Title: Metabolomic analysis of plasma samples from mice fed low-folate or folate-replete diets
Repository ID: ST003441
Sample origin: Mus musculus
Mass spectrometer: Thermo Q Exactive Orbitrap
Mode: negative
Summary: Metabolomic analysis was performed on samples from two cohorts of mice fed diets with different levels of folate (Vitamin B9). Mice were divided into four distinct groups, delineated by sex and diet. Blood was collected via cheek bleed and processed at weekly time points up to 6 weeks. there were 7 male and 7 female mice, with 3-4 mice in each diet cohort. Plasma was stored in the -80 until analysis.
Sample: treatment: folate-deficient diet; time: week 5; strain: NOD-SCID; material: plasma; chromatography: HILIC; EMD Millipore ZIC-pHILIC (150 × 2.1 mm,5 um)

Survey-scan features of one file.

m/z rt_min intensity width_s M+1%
125.005 9.50 2.5e5 16 -
272.008 9.50 9.6e4 17 -
95.025 9.50 7.1e4 19 -
112.988 9.50 6.0e4 13 -
751.083 9.50 5.5e4 6 -
221.183 9.50 5.0e4 37 -
111.020 9.50 4.5e4 110 -
773.064 9.50 4.0e4 9 -
139.052 9.50 3.6e4 8 -
295.229 9.50 3.5e4 21 -
124.003 9.52 4.2e5 15 -
819.564 9.52 2.8e5 178 -
316.035 9.52 2.3e5 13 -
273.000 9.52 2.1e5 19 -
286.979 9.52 1.7e5 17 -
396.007 9.52 1.0e5 14 -
267.073 9.52 9.6e4 14 -
311.110 9.52 9.1e4 17 -
336.142 9.52 7.5e4 9 -
793.050 9.52 6.8e4 9 -
411.984 9.52 5.9e4 13 -
144.112 9.52 5.6e4 67 -
229.997 9.52 5.4e4 9 -
111.045 9.52 4.2e4 25 -
123.062 9.52 3.9e4 27 -
883.590 9.52 3.6e4 8 -
297.973 9.54 4.9e5 22 -
214.833 9.54 3.8e5 86 -
115.004 9.54 2.9e5 16 -
391.104 9.54 1.9e5 10 -
173.046 9.54 1.6e5 40 -
479.925 9.54 1.1e5 12 -
299.970 9.54 6.6e4 19 -
270.096 9.54 5.5e4 12 -
409.100 9.54 5.2e4 14 -
418.097 9.54 4.8e4 6 -
254.016 9.54 4.3e4 13 -
245.013 9.54 4.1e4 7 -
558.991 9.54 3.9e4 12 -
425.040 9.54 3.8e4 9 -
239.060 9.54 3.6e4 26 -
266.089 9.56 2.4e5 12 -
278.043 9.56 1.8e5 14 -
216.831 9.56 1.5e5 86 -
123.972 9.56 1.1e5 11 -
116.935 9.56 1.0e5 228 -
243.019 9.56 1.0e5 13 -
401.947 9.56 9.7e4 13 -
273.008 9.56 5.5e4 18 -
293.082 9.58 1.4e5 12 -
164.000 9.58 1.4e5 19 -
419.958 9.58 7.2e4 13 -
310.997 9.58 6.7e4 8 -
418.115 9.58 5.6e4 9 -
189.077 9.58 5.0e4 50 -
300.026 9.58 3.7e4 6 -
170.834 9.60 3.2e5 13 -
172.830 9.60 1.7e5 14 -
202.120 9.60 1.6e5 13 -
169.088 9.60 7.1e4 53 -
206.011 9.60 6.9e4 12 -
236.078 9.60 6.1e4 27 -
314.041 9.60 6.1e4 11 -
153.028 9.60 5.7e4 13 -
218.011 9.60 5.6e4 19 -
849.610 9.60 5.1e4 106 -
305.012 9.60 4.7e4 15 -
219.809 9.60 4.5e4 7 -
91.022 9.62 5.1e5 14 -
375.951 9.62 4.3e5 15 17
168.837 9.62 2.3e5 12 -
145.051 9.62 1.9e5 13 -
222.044 9.62 1.6e5 11 -
170.046 9.62 9.4e4 14 -
453.928 9.62 6.6e4 15 -
218.807 9.62 4.2e4 15 -
214.811 9.62 4.2e4 12 -
342.136 9.62 3.6e4 20 -
212.835 9.64 3.1e5 87 -
220.808 9.64 8.0e4 14 -
218.812 9.64 7.8e4 16 -
174.830 9.64 6.9e4 15 -
216.811 9.64 6.1e4 16 -
301.060 9.64 5.2e4 8 -
215.812 9.64 4.6e4 13 -
282.034 9.64 4.0e4 15 -
221.801 9.66 3.6e5 97 -
225.100 9.66 2.9e5 9 -
894.593 9.66 8.8e4 109 -
293.100 9.66 8.5e4 11 -
207.037 9.66 6.3e4 11 -
313.052 9.66 4.6e4 15 -
206.047 9.66 4.4e4 11 -
299.098 9.66 4.4e4 12 -
325.079 9.66 4.2e4 15 -
162.961 9.66 3.7e4 11 -
225.796 9.68 2.7e5 96 -
144.067 9.68 1.4e5 13 -
173.958 9.68 1.2e5 19 -
99.045 9.68 9.6e4 23 -
166.030 9.68 8.7e4 9 -
313.114 9.68 5.5e4 13 -
323.063 9.68 4.0e4 32 -
268.902 9.68 3.6e4 14 -
186.115 9.68 3.6e4 14 -
223.799 9.70 4.9e5 100 -
848.604 9.70 1.3e5 223 -
265.020 9.70 7.3e4 12 -
342.099 9.70 4.8e4 12 -
406.904 9.70 3.9e4 27 -
176.045 9.70 3.7e4 11 -
846.594 9.72 5.3e5 238 -
208.935 9.72 4.4e5 21 -
324.095 9.72 2.3e5 11 16
199.073 9.72 1.4e5 11 -
239.066 9.72 1.4e5 11 -
261.073 9.72 1.2e5 11 -
86.025 9.72 8.8e4 13 -
873.611 9.72 4.3e4 88 -
321.131 9.72 4.2e4 9 -
156.944 9.72 3.7e4 16 -
896.910 9.74 1.9e5 21 95
193.036 9.74 1.2e5 21 -
243.063 9.74 9.8e4 11 -
161.057 9.74 6.6e4 13 -
134.047 9.74 5.7e4 28 -
155.083 9.74 4.7e4 55 -
232.047 9.74 4.6e4 12 -
258.071 9.74 4.4e4 7 -
200.057 9.74 4.3e4 11 -
255.040 9.74 4.1e4 9 -
272.087 9.76 1.8e5 9 -
204.052 9.76 1.4e5 11 -
329.031 9.76 1.2e5 9 -
288.910 9.76 6.9e4 16 -
243.147 9.76 5.3e4 27 -
257.925 9.76 3.7e4 15 -
231.060 9.78 4.9e5 8 -
251.032 9.78 1.9e5 9 -
210.932 9.78 1.8e5 19 -
286.913 9.78 1.6e5 15 -
144.028 9.78 8.9e4 9 -
307.115 9.78 8.6e4 13 -
253.042 9.78 8.4e4 6 -
294.180 9.78 7.6e4 36 -
175.062 9.78 7.6e4 40 -
208.010 9.78 5.3e4 11 -
213.078 9.78 4.7e4 60 -
433.058 9.78 4.2e4 11 -
231.982 9.78 3.8e4 6 -
139.007 9.80 3.4e5 54 -
265.083 9.80 2.8e5 11 -
288.106 9.80 1.9e5 8 -
355.979 9.80 1.6e5 9 -
235.068 9.80 1.6e5 8 -
238.109 9.80 1.3e5 185 -
79.957 9.80 1.3e5 11 -
194.906 9.80 1.3e5 60 -
239.141 9.80 1.1e5 188 -
292.085 9.80 1.0e5 9 -
148.062 9.80 8.9e4 8 -
279.000 9.80 8.8e4 9 -
233.925 9.80 8.7e4 14 -
446.153 9.80 8.5e4 8 -
72.009 9.80 8.4e4 11 -
279.998 9.80 7.0e4 7 -
182.013 9.80 6.5e4 8 -
145.992 9.80 6.3e4 9 -
234.922 9.80 6.0e4 13 -
310.903 9.80 5.7e4 11 -
597.602 9.80 5.6e4 18 -
217.072 9.80 4.9e4 81 -
215.093 9.80 4.7e4 66 -
107.039 9.80 4.6e4 8 -
284.991 9.80 4.5e4 9 -
144.016 9.80 4.5e4 8 -
170.083 9.80 3.8e4 59 -
296.063 9.80 3.7e4 8 -
126.019 9.80 3.7e4 16 -
371.067 9.80 3.7e4 16 -
227.093 9.80 3.6e4 53 -
282.008 9.82 1.7e5 9 -
77.029 9.82 1.4e5 9 -
340.069 9.82 1.2e5 13 -
337.968 9.82 9.4e4 7 -
308.043 9.82 6.9e4 12 -
116.929 9.82 5.8e4 75 -
341.073 9.82 5.7e4 6 -
238.040 9.82 5.5e4 9 -
173.057 9.82 5.0e4 9 -
209.935 9.82 5.0e4 18 -
114.902 9.82 4.9e4 74 -
217.064 9.82 4.7e4 5 -
411.091 9.82 3.5e4 8 -
243.088 9.82 3.5e4 21 -
219.993 9.83 1.1e5 12 -
337.079 9.83 1.0e5 15 -
273.071 9.83 7.2e4 8 -
236.031 9.83 5.5e4 11 -
136.992 9.83 5.0e4 35 -
